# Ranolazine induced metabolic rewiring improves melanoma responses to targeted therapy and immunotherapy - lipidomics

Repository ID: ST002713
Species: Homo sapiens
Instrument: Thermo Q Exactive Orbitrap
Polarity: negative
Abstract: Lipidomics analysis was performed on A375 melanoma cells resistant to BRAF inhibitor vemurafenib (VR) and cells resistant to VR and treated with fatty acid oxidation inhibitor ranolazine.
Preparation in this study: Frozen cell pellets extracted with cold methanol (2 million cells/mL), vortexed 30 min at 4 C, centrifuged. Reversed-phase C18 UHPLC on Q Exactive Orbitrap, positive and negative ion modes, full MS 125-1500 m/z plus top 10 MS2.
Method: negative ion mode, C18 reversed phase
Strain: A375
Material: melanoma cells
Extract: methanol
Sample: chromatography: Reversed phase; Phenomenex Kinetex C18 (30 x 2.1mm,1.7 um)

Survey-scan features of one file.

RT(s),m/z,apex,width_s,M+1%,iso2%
142,734.4126,1.8e4,2,-,-
142,349.2752,1.7e4,3,-,-
142,599.3801,1.5e4,6,-,-
142,182.0816,1.4e4,9,-,-
142,373.1509,1.3e4,5,-,-
142,219.1751,5.9e4,9,-,-
142,395.2441,4.4e4,3,-,-
142,233.1029,3.3e4,4,-,-
142,564.3674,2.8e4,8,-,-
142,671.4182,2.3e4,3,-,-
142,363.2030,1.3e4,2,-,-
142,390.2945,1.3e4,4,-,-
142,275.1139,1.2e4,4,-,-
142,594.3781,1.8e4,2,-,-
143,437.3272,2.0e4,9,-,-
143,462.2995,1.3e5,3,24,-
143,552.3675,1.7e4,4,-,-
144,457.3176,9.5e4,5,30,-
144,543.2977,5.3e4,3,41,-
144,708.4463,2.0e4,4,-,-
144,219.0871,1.6e4,3,-,-
144,267.1241,1.6e4,2,-,-
144,285.0983,1.4e4,6,-,-
144,517.2657,1.3e4,4,-,-
144,327.2543,1.2e5,5,22,-
144,387.2755,3.7e4,10,-,-
144,219.8750,2.3e4,36,-,-
144,498.3910,1.9e4,2,-,-
144,265.2174,1.6e4,7,-,-
144,325.0788,1.3e4,6,-,-
144,177.8592,1.2e4,3,-,-
144,276.1536,1.4e4,2,-,-
144,158.0894,1.2e4,9,-,-
145,613.3963,2.0e4,5,-,-
145,391.3161,1.7e4,10,-,-
145,168.9885,2.2e4,51,-,-
145,294.1350,2.1e4,3,-,-
145,164.0708,1.4e4,9,-,-
145,525.3802,1.3e4,4,-,-
145,539.3959,1.3e4,5,-,-
